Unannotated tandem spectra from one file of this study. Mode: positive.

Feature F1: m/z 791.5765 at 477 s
| m/z | rel. int. |
|---|---|
| 184.073 | 100 |
| 650.519 | 16 |
| 185.077 | 13 |
| 733.549 | 6 |
| 606.545 | 2 |
| 86.096 | 1 |
| 95.086 | 1 |
| 221.056 | 1 |

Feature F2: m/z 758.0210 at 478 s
| m/z | rel. int. |
|---|---|
| 184.073 | 100 |
| 86.096 | 2 |

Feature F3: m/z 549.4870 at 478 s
| m/z | rel. int. |
|---|---|
| 549.487 | 100 |
| 349.815 | 18 |
| 95.086 | 14 |
| 199.849 | 14 |
| 81.070 | 14 |
| 57.070 | 13 |
| 124.096 | 13 |
| 197.816 | 13 |

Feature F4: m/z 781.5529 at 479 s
| m/z | rel. int. |
|---|---|
| 184.073 | 100 |
| 598.489 | 57 |
| 146.982 | 56 |
| 781.560 | 32 |
| 722.482 | 26 |
| 86.096 | 21 |
| 576.503 | 17 |
| 597.485 | 15 |
| 185.077 | 5 |
| 559.762 | 4 |
| 668.706 | 4 |
| 79.088 | 3 |
| 221.935 | 3 |

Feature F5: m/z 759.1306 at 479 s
| m/z | rel. int. |
|---|---|
| 184.073 | 100 |
| 185.077 | 5 |
| 86.096 | 2 |

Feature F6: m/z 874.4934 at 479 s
| m/z | rel. int. |
|---|---|
| 754.538 | 100 |
| 571.464 | 54 |
| 146.982 | 41 |
| 695.457 | 32 |
| 86.096 | 15 |
| 542.256 | 11 |
| 135.845 | 8 |
| 165.197 | 7 |

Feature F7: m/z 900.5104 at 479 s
| m/z | rel. int. |
|---|---|
| 780.553 | 100 |
| 597.484 | 88 |
| 721.480 | 50 |
| 146.982 | 47 |
| 86.096 | 15 |
| 575.505 | 8 |
| 781.554 | 8 |
| 336.999 | 8 |
| 630.393 | 7 |
| 765.236 | 7 |
| 104.123 | 7 |
| 362.055 | 7 |
| 331.381 | 6 |
| 432.948 | 6 |
| 115.025 | 6 |
| 71.887 | 5 |
| 68.092 | 5 |

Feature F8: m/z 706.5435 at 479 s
| m/z | rel. int. |
|---|---|
| 184.073 | 100 |
| 185.077 | 12 |
| 86.096 | 3 |

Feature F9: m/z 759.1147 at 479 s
| m/z | rel. int. |
|---|---|
| 184.073 | 100 |
| 185.077 | 5 |
| 86.096 | 2 |

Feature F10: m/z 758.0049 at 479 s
| m/z | rel. int. |
|---|---|
| 184.073 | 100 |
| 86.096 | 2 |

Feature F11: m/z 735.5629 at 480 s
| m/z | rel. int. |
|---|---|
| 184.073 | 100 |
| 185.077 | 38 |
| 186.078 | 28 |
| 735.558 | 3 |
| 187.081 | 3 |
| 86.097 | 2 |

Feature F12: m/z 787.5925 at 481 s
| m/z | rel. int. |
|---|---|
| 184.073 | 100 |
| 603.535 | 54 |
| 185.077 | 35 |
| 186.078 | 25 |
| 95.086 | 4 |
| 787.583 | 2 |
| 371.364 | 2 |
| 555.072 | 2 |
| 235.030 | 2 |
| 187.082 | 2 |
| 549.079 | 2 |
| 656.157 | 2 |
| 161.089 | 2 |
| 109.101 | 2 |
| 455.132 | 2 |
| 97.134 | 2 |

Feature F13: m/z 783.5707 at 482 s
| m/z | rel. int. |
|---|---|
| 184.073 | 100 |
| 86.096 | 2 |
| 185.076 | 1 |

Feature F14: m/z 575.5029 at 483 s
| m/z | rel. int. |
|---|---|
| 575.503 | 100 |
| 81.070 | 17 |
| 95.086 | 16 |
| 135.116 | 15 |
| 540.936 | 13 |
| 109.101 | 13 |
| 97.101 | 12 |
| 69.070 | 10 |
| 394.100 | 10 |
| 408.842 | 9 |
| 154.873 | 9 |
| 116.935 | 9 |
| 180.097 | 9 |

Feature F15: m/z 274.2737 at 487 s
| m/z | rel. int. |
|---|---|
| 274.274 | 100 |
| 252.076 | 1 |
| 69.070 | 1 |
| 157.032 | 1 |
| 189.166 | 1 |

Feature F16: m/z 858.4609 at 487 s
| m/z | rel. int. |
|---|---|
| 760.480 | 100 |
| 184.074 | 38 |
| 771.490 | 13 |
| 763.794 | 10 |
| 542.076 | 9 |
| 724.016 | 9 |

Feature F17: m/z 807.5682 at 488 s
| m/z | rel. int. |
|---|---|
| 184.073 | 100 |
| 624.502 | 22 |
| 146.982 | 19 |
| 748.494 | 10 |
| 86.096 | 9 |
| 807.563 | 4 |
| 196.763 | 3 |

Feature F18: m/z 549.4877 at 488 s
| m/z | rel. int. |
|---|---|
| 549.484 | 100 |
| 71.086 | 20 |
| 95.086 | 18 |
| 81.070 | 18 |
| 180.138 | 15 |
| 89.009 | 14 |
| 57.070 | 13 |
| 135.117 | 12 |
| 209.847 | 12 |

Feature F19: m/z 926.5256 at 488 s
| m/z | rel. int. |
|---|---|
| 806.564 | 100 |
| 623.499 | 57 |
| 747.491 | 49 |
| 781.374 | 34 |
| 643.964 | 33 |
| 512.563 | 32 |
| 512.726 | 30 |
| 387.198 | 29 |
| 601.520 | 29 |
| 133.019 | 25 |
| 164.141 | 25 |
| 85.921 | 23 |
| 76.950 | 21 |
| 66.006 | 20 |

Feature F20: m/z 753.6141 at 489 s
| m/z | rel. int. |
|---|---|
| 184.073 | 100 |
| 753.615 | 3 |
| 86.096 | 2 |

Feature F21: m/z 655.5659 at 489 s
| m/z | rel. int. |
|---|---|
| 655.568 | 100 |
| 81.070 | 24 |
| 481.981 | 16 |
| 69.070 | 15 |
| 246.295 | 15 |
| 131.964 | 14 |
| 424.055 | 13 |
| 538.822 | 13 |
| 176.932 | 12 |
| 59.050 | 12 |

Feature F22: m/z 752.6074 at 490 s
| m/z | rel. int. |
|---|---|
| 184.073 | 100 |

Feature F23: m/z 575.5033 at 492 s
| m/z | rel. int. |
|---|---|
| 575.506 | 100 |
| 559.156 | 17 |
| 435.240 | 16 |
| 95.085 | 14 |
| 220.898 | 14 |
| 73.049 | 12 |

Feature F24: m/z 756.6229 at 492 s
| m/z | rel. int. |
|---|---|
| 184.073 | 100 |
| 185.077 | 33 |
| 186.078 | 26 |
| 756.619 | 4 |
| 87.100 | 1 |
| 404.821 | 1 |
| 187.081 | 1 |
| 179.171 | 1 |
| 641.134 | 1 |

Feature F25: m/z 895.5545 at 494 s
| m/z | rel. int. |
|---|---|
| 775.589 | 100 |
| 146.982 | 35 |
| 333.201 | 29 |
| 331.807 | 25 |
| 770.032 | 25 |
| 592.530 | 23 |
| 372.752 | 21 |
| 430.694 | 21 |

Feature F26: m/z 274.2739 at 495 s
| m/z | rel. int. |
|---|---|
| 274.274 | 100 |
| 256.266 | 1 |
| 235.291 | 1 |
| 245.938 | 1 |
| 246.071 | 1 |
| 146.194 | 1 |

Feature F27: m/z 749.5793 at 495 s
| m/z | rel. int. |
|---|---|
| 184.073 | 100 |
| 185.077 | 28 |
| 186.078 | 25 |
| 386.276 | 14 |
| 385.273 | 13 |
| 364.261 | 7 |
| 365.265 | 4 |
| 187.080 | 3 |
| 749.575 | 2 |
| 86.096 | 2 |
| 93.070 | 1 |
| 155.812 | 1 |
| 69.070 | 1 |
| 70.100 | 1 |
| 249.303 | 1 |

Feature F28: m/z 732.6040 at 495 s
| m/z | rel. int. |
|---|---|
| 184.073 | 100 |
| 185.077 | 3 |
| 86.096 | 2 |
| 125.000 | 1 |

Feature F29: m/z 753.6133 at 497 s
| m/z | rel. int. |
|---|---|
| 184.073 | 100 |
| 753.614 | 3 |
| 86.096 | 2 |

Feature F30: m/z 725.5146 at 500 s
| m/z | rel. int. |
|---|---|
| 725.519 | 100 |
| 88.112 | 6 |
| 362.273 | 5 |
| 614.330 | 5 |
| 119.945 | 5 |
| 369.374 | 5 |
| 557.030 | 4 |

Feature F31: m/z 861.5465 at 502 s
| m/z | rel. int. |
|---|---|
| 283.019 | 100 |
| 184.073 | 54 |
| 579.531 | 17 |
| 861.543 | 5 |
| 539.765 | 4 |
| 115.089 | 4 |
| 450.002 | 3 |

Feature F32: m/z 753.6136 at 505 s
| m/z | rel. int. |
|---|---|
| 184.073 | 100 |
| 753.611 | 3 |
| 86.096 | 1 |

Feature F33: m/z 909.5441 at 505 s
| m/z | rel. int. |
|---|---|
| 286.990 | 100 |
| 909.541 | 66 |
| 130.050 | 5 |
| 222.165 | 4 |

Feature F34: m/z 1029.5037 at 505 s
| m/z | rel. int. |
|---|---|
| 909.542 | 100 |
| 286.991 | 64 |
| 810.505 | 8 |
| 138.889 | 7 |

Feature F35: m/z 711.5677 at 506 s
| m/z | rel. int. |
|---|---|
| 570.547 | 100 |
| 225.221 | 5 |
| 413.141 | 4 |
| 207.893 | 4 |
| 501.684 | 4 |
| 304.273 | 3 |
| 81.946 | 3 |

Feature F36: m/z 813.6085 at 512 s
| m/z | rel. int. |
|---|---|
| 184.073 | 100 |
| 185.077 | 32 |
| 186.077 | 19 |
| 629.544 | 4 |
| 467.807 | 4 |
| 267.712 | 3 |
| 87.919 | 3 |
| 384.057 | 3 |
| 91.893 | 3 |
| 59.061 | 2 |

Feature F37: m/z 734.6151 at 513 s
| m/z | rel. int. |
|---|---|
| 184.073 | 100 |
| 185.077 | 8 |
| 186.078 | 5 |
| 86.096 | 2 |

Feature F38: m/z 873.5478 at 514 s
| m/z | rel. int. |
|---|---|
| 694.513 | 100 |
| 753.584 | 58 |
| 570.521 | 54 |
| 502.842 | 15 |
| 775.463 | 14 |
| 514.017 | 13 |
| 218.025 | 13 |
| 327.316 | 12 |
| 81.068 | 11 |
| 81.916 | 10 |
| 222.136 | 10 |

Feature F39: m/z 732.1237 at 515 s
| m/z | rel. int. |
|---|---|
| 184.073 | 100 |
| 185.077 | 5 |
| 86.096 | 2 |

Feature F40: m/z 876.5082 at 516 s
| m/z | rel. int. |
|---|---|
| 756.551 | 100 |
| 697.478 | 52 |
| 573.483 | 41 |
| 146.982 | 36 |
| 86.096 | 13 |
| 732.061 | 9 |
| 222.061 | 8 |
| 75.978 | 7 |

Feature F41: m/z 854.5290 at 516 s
| m/z | rel. int. |
|---|---|
| 756.550 | 100 |
| 573.483 | 59 |
| 697.475 | 53 |
| 146.981 | 24 |
| 691.898 | 13 |
| 373.016 | 11 |

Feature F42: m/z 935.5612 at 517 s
| m/z | rel. int. |
|---|---|
| 286.990 | 100 |
| 935.565 | 88 |
| 66.903 | 8 |
| 79.960 | 7 |

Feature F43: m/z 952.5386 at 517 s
| m/z | rel. int. |
|---|---|
| 832.577 | 100 |
| 649.514 | 48 |
| 773.509 | 32 |
| 316.267 | 29 |
| 393.834 | 27 |
| 760.122 | 26 |
| 425.304 | 25 |
| 615.844 | 24 |

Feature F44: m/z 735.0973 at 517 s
| m/z | rel. int. |
|---|---|
| 184.073 | 100 |
| 185.077 | 4 |
| 86.096 | 2 |

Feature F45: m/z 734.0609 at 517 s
| m/z | rel. int. |
|---|---|
| 184.073 | 100 |
| 86.096 | 2 |

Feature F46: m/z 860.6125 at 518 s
| m/z | rel. int. |
|---|---|
| 184.073 | 100 |
| 90.037 | 5 |
| 490.969 | 5 |
| 269.998 | 4 |
| 99.998 | 4 |
| 78.071 | 4 |

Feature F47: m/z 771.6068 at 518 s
| m/z | rel. int. |
|---|---|
| 184.073 | 100 |
| 185.077 | 10 |
| 677.472 | 1 |
| 486.187 | 1 |
| 736.385 | 1 |
| 245.130 | 1 |
| 166.912 | 1 |
| 56.898 | 1 |

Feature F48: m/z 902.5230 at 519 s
| m/z | rel. int. |
|---|---|
| 782.568 | 100 |
| 599.501 | 38 |
| 146.982 | 38 |
| 723.489 | 32 |
| 329.225 | 9 |
| 684.387 | 9 |
| 365.912 | 8 |
| 345.791 | 8 |
| 155.945 | 8 |
| 80.057 | 7 |

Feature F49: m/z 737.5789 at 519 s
| m/z | rel. int. |
|---|---|
| 184.073 | 100 |
| 185.077 | 33 |
| 186.078 | 28 |
| 737.578 | 4 |
| 187.081 | 4 |
| 86.096 | 3 |

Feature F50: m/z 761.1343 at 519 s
| m/z | rel. int. |
|---|---|
| 184.073 | 100 |
| 185.077 | 5 |
| 86.096 | 2 |

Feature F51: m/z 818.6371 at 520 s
| m/z | rel. int. |
|---|---|
| 184.073 | 100 |
| 760.586 | 8 |
| 633.572 | 2 |

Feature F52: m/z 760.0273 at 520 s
| m/z | rel. int. |
|---|---|
| 184.073 | 100 |
| 86.096 | 2 |

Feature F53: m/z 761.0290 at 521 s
| m/z | rel. int. |
|---|---|
| 184.073 | 100 |
| 185.077 | 3 |
| 86.096 | 2 |

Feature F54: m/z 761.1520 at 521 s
| m/z | rel. int. |
|---|---|
| 184.073 | 100 |
| 185.077 | 4 |
| 86.096 | 2 |

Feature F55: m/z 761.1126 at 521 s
| m/z | rel. int. |
|---|---|
| 184.073 | 100 |
| 185.077 | 5 |
| 86.096 | 2 |

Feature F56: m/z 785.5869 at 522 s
| m/z | rel. int. |
|---|---|
| 184.073 | 100 |
| 185.077 | 4 |
| 86.096 | 2 |

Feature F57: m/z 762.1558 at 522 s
| m/z | rel. int. |
|---|---|
| 184.073 | 100 |
| 185.077 | 17 |
| 86.096 | 2 |
| 186.078 | 2 |

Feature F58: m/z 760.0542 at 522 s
| m/z | rel. int. |
|---|---|
| 184.073 | 100 |
| 86.096 | 2 |

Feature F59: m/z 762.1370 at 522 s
| m/z | rel. int. |
|---|---|
| 184.073 | 100 |
| 185.077 | 16 |
| 86.096 | 2 |
| 186.078 | 2 |

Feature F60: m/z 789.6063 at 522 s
| m/z | rel. int. |
|---|---|
| 605.550 | 100 |
| 184.073 | 34 |
| 185.077 | 11 |
| 186.078 | 7 |
| 95.086 | 4 |
| 265.251 | 4 |
| 97.101 | 4 |
| 83.086 | 3 |
| 109.101 | 3 |
| 81.070 | 3 |
| 352.286 | 3 |
| 123.117 | 3 |
| 339.290 | 2 |
| 267.269 | 2 |
| 57.070 | 2 |
| 71.086 | 2 |
| 341.305 | 2 |
| 111.117 | 2 |
| 69.070 | 1 |

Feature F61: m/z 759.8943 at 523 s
| m/z | rel. int. |
|---|---|
| 184.073 | 100 |
| 86.096 | 2 |

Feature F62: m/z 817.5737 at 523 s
| m/z | rel. int. |
|---|---|
| 632.569 | 100 |
| 184.074 | 41 |
| 192.147 | 6 |
| 644.728 | 6 |
| 269.306 | 6 |
| 420.060 | 5 |
| 93.890 | 5 |
| 94.898 | 4 |

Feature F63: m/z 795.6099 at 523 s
| m/z | rel. int. |
|---|---|
| 184.073 | 100 |
| 654.553 | 36 |
| 185.077 | 11 |
| 606.550 | 11 |
| 408.046 | 3 |
| 316.148 | 3 |
| 610.459 | 3 |

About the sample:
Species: Homo sapiens
Mass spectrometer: Thermo Q Exactive Orbitrap
Sample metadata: extract: butanol-methanol 1:1; strain: 22Rv1; material: prostate cancer cells; genotype: THEM6 knockout 2 (CRISPR); condition: 22rv1_T6_KO2; chromatography: Reversed phase; Acquity CSH C18 (100 x 2.1mm, 1.7um)
Study: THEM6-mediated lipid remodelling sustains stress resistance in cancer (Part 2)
